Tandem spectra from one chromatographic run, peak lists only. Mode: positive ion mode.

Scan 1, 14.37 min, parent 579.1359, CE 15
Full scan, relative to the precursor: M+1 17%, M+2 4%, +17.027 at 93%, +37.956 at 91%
peak_mz: 121.028 149.023 150.027 151.029 193.049 194.053 341.065 342.070 385.088 386.093 386.101 387.095 534.115 579.136
rel_int: 23 100 39 8 42 24 10 12 15 20 7 8 7 51

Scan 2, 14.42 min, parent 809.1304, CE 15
peak_mz: 101.071 110.071 193.051 638.387 657.070 687.177 731.063 750.932 756.321 764.656 777.772 784.414 796.960 809.129
rel_int: 27 39 17 23 19 25 30 19 17 20 18 24 18 100

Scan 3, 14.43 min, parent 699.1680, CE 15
peak_mz: 129.104 149.024 193.049 193.056 196.816 237.075 341.065 385.087 429.110 577.131 643.299 679.697 694.102 699.167
rel_int: 38 100 95 36 58 41 65 55 37 95 40 42 41 85

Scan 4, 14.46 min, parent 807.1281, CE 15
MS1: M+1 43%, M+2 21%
peak_mz: 108.898 110.072 111.071 129.103 133.113 161.898 161.936 165.011 194.154 308.353 679.473 689.204 738.668 807.131
rel_int: 9 5 9 6 6 5 7 6 6 9 6 5 7 100

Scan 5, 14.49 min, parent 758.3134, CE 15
peak_mz: 109.101 121.030 149.024 193.049 281.051 301.142 341.016 341.065 342.068 467.167 468.171 741.286 742.282 742.298
rel_int: 25 18 76 80 31 60 19 39 15 34 16 100 18 26

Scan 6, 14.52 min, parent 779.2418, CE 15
peak_mz: 110.071 237.073 542.906 591.796 592.974 649.804 693.192 693.267 705.185 719.353 770.069 774.775 779.234 779.253
rel_int: 13 9 9 9 9 8 9 9 9 18 8 9 93 100

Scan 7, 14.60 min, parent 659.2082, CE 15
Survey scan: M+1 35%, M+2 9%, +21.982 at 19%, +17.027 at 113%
peak_mz: 109.101 121.028 149.023 150.027 193.049 194.054 237.075 257.118 301.145 325.070 341.064 385.092 533.106 659.210
rel_int: 9 17 100 12 62 5 4 5 4 4 28 15 6 52

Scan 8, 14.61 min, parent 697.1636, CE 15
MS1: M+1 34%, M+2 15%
peak_mz: 129.102 169.099 181.061 219.115 237.076 577.131 611.788 630.996 644.548 649.297 660.315 685.170 697.155 697.172
rel_int: 12 11 12 16 12 15 13 11 14 11 11 14 100 84

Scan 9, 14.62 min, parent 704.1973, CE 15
peak_mz: 121.028 149.023 193.045 193.050 237.076 341.065 385.087 483.109 484.117 485.110 577.134 578.133 584.153 704.199
rel_int: 5 18 3 7 8 4 4 36 3 3 8 2 3 100

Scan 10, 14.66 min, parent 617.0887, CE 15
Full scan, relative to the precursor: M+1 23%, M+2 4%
peak_mz: 121.029 149.023 193.051 215.033 237.075 314.264 341.060 385.095 415.696 429.122 447.179 541.958 571.974 577.130
rel_int: 15 100 61 5 19 5 8 25 5 13 4 5 7 43

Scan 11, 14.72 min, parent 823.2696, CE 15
peak_mz: 129.102 136.075 149.024 207.068 257.117 711.177 723.858 733.957 766.371 779.694 786.217 788.537 790.779 823.260
rel_int: 63 50 29 35 44 49 41 54 32 28 31 30 46 100

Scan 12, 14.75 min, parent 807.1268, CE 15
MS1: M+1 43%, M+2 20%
peak_mz: 125.970 129.102 149.024 193.990 240.820 533.100 722.125 749.325 767.844 781.115 794.568 795.554 801.197 807.128
rel_int: 6 8 8 6 7 7 8 6 7 6 6 10 6 100

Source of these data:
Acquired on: Waters SYNAPT G2-S
